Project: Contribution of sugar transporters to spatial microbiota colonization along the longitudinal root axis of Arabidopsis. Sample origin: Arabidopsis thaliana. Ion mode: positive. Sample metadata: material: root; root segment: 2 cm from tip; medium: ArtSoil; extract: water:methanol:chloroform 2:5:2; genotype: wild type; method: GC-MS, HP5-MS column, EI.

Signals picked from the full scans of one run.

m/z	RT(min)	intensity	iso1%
103.062	14.49	1.6e4	12
518.268	14.51	7.0e4	49
428.213	14.51	3.6e4	41
204.110	14.56	4.9e4	21
191.102	14.56	2.9e4	16
117.043	14.62	3.8e4	11
73.051	14.63	3.3e5	8
319.175	14.63	3.2e5	29
205.118	14.63	1.3e5	18
217.119	14.63	9.2e4	21
160.087	14.63	7.8e4	17
157.076	14.63	7.1e4	15
129.079	14.63	5.2e4	-
229.119	14.63	2.6e4	28
189.087	14.63	2.1e4	-
147.181	14.63	2.0e4	12
103.062	14.63	1.9e4	11
89.046	14.63	1.8e4	9
204.110	14.63	2.3e4	-
217.115	14.71	2.6e4	-
204.110	14.71	2.2e4	-
117.042	14.75	1.8e4	11
205.117	14.78	2.1e4	20
319.174	14.78	5.0e4	30
205.117	14.89	1.6e4	20
319.173	14.89	3.6e4	29
217.118	14.89	2.1e4	23
73.051	14.98	2.1e5	8
217.117	14.98	8.0e4	-
191.101	14.98	4.9e4	17
204.110	14.98	3.9e4	-
218.123	14.98	3.5e4	-
129.078	14.98	3.1e4	-
103.062	14.98	2.7e4	9
451.241	14.98	2.0e4	41
291.141	14.98	1.9e4	28
243.130	14.98	1.7e4	24
435.209	14.98	1.7e4	39
204.110	15.22	4.4e4	21
191.102	15.22	2.8e4	17
293.205	15.31	2.3e4	-
292.149	15.43	3.4e4	29
217.118	15.43	1.9e4	24
319.174	15.43	1.9e4	29
221.096	15.47	3.0e4	23
295.119	15.47	1.5e4	29
98.078	15.51	2.1e4	-
117.043	15.51	8.4e5	10
313.273	15.51	5.4e5	25
75.031	15.51	4.3e5	7
73.051	15.51	4.0e5	8
129.044	15.51	3.3e5	11
131.057	15.51	7.4e4	-
145.076	15.51	7.3e4	13
331.284	15.51	5.0e4	25
328.297	15.51	4.9e4	27
132.066	15.51	4.9e4	-
201.141	15.51	3.9e4	18
185.109	15.51	3.3e4	15
69.073	15.51	3.1e4	11
143.060	15.51	3.1e4	12
285.239	15.51	2.6e4	25
95.090	15.51	2.6e4	13
81.074	15.51	2.5e4	-
61.014	15.51	2.4e4	7
67.058	15.51	2.2e4	-
133.072	15.51	2.1e4	-
116.035	15.51	2.0e4	-
269.207	15.51	1.9e4	20
171.093	15.51	1.8e4	-
83.089	15.51	1.8e4	-
243.189	15.51	1.7e4	23
72.043	15.51	1.6e4	-
229.174	15.51	1.6e4	24
187.124	15.51	1.5e4	-
361.187	15.52	2.0e4	31
259.130	15.82	3.1e4	22
189.097	15.82	1.6e4	19
159.076	15.87	4.3e4	14
258.132	15.87	1.1e5	-
243.107	15.87	3.6e4	20
73.051	15.98	1.0e5	-
217.118	15.98	5.4e4	26
361.186	15.99	4.8e4	30
204.110	15.99	1.6e4	-
204.110	16.11	3.3e4	-
131.041	16.11	1.6e4	17
305.158	16.12	2.3e5	27
217.119	16.12	1.9e5	19
73.051	16.12	1.8e5	9
318.167	16.12	1.3e5	-
191.102	16.12	9.7e4	18
319.170	16.12	5.2e4	-
265.125	16.12	4.4e4	28
432.222	16.12	3.4e4	-
433.227	16.12	2.8e4	46
221.096	16.12	2.5e4	21
320.167	16.12	2.1e4	-
133.054	16.12	1.9e4	-
129.078	16.12	1.7e4	-
367.179	16.12	1.5e4	37
265.124	16.12	4.3e4	29
355.088	16.14	1.6e4	34
361.185	16.29	2.6e4	30
319.172	16.31	1.5e4	29
221.095	16.57	2.7e4	23
73.051	16.74	6.4e4	8
81.074	16.74	4.0e4	-
337.273	16.74	3.8e4	27
67.058	16.74	3.8e4	-
129.044	16.74	2.8e4	-
95.090	16.74	2.4e4	-
262.242	16.74	1.8e4	22
339.288	16.76	2.0e4	29
117.043	16.77	2.6e4	10
79.055	16.79	5.5e4	-
93.074	16.79	2.0e4	-
91.059	16.79	1.5e4	-
313.272	16.93	1.9e4	26
81.074	16.93	1.5e4	-
117.043	16.93	4.8e5	9
341.305	16.93	3.1e5	26
75.030	16.93	2.5e5	7
73.051	16.93	2.1e5	8
129.043	16.93	1.8e5	11
145.075	16.93	4.7e4	13
356.328	16.93	4.3e4	29
131.059	16.93	3.9e4	-
359.316	16.93	3.3e4	27
132.066	16.93	2.9e4	-
201.141	16.93	2.8e4	19
69.073	16.93	2.1e4	-
185.109	16.93	2.0e4	17
143.060	16.93	1.7e4	-
257.206	16.93	1.6e4	26
299.086	16.97	4.5e4	25
342.166	16.97	3.8e4	-
211.011	16.97	2.9e4	15
227.043	16.97	2.8e4	-
315.118	16.97	2.6e4	28
587.221	16.97	1.8e4	48
343.170	16.97	1.7e4	-
429.109	17.17	1.7e4	44
221.095	17.58	2.6e4	23
73.050	17.79	6.0e4	9
387.162	17.79	4.2e4	33
299.087	17.79	3.1e4	25
281.065	18.12	2.1e4	29
355.088	18.12	1.7e4	35
429.110	18.12	2.1e4	44
221.096	18.52	2.4e4	21
217.118	18.99	1.7e4	-
73.051	19.00	4.8e4	-
355.088	19.01	4.0e4	34
281.066	19.01	2.9e4	28
221.096	19.01	2.2e4	23
429.110	19.01	2.0e4	-
221.096	19.40	1.7e4	24
117.043	19.47	2.0e4	10
361.188	19.84	4.3e6	34
73.051	19.84	1.5e6	8
217.119	19.84	1.0e6	23
437.226	19.84	9.7e5	41
169.077	19.84	6.2e5	14
147.074	19.84	5.8e5	15
271.133	19.84	4.8e5	24
243.136	19.84	3.3e5	21
451.241	19.84	2.3e5	40
319.174	19.84	2.1e5	30
129.078	19.84	1.9e5	-
191.102	19.84	1.7e5	17
103.062	19.84	1.3e5	10
331.174	19.84	1.2e5	31
129.042	19.84	1.2e5	-
362.348	19.84	1.1e5	-
149.061	19.84	9.6e4	-
257.115	19.84	9.6e4	22
230.126	19.84	9.1e4	-
204.110	19.84	7.9e4	-
189.086	19.84	7.9e4	20
450.233	19.84	6.6e4	-
157.076	19.84	6.2e4	15
245.124	19.84	6.0e4	-
229.120	19.84	5.9e4	-
117.043	19.84	5.8e4	11
347.169	19.84	5.6e4	30
363.349	19.84	5.0e4	19
205.115	19.84	5.0e4	-
133.021	19.84	4.6e4	-
143.060	19.84	4.5e4	12
155.082	19.84	4.3e4	-
365.185	19.84	4.1e4	19
133.053	19.84	4.0e4	-
305.158	19.84	4.0e4	-
215.103	19.84	3.8e4	24
345.155	19.84	3.8e4	36
231.120	19.84	3.6e4	-
131.047	19.84	3.1e4	15
291.141	19.84	2.9e4	-
81.038	19.84	2.6e4	10
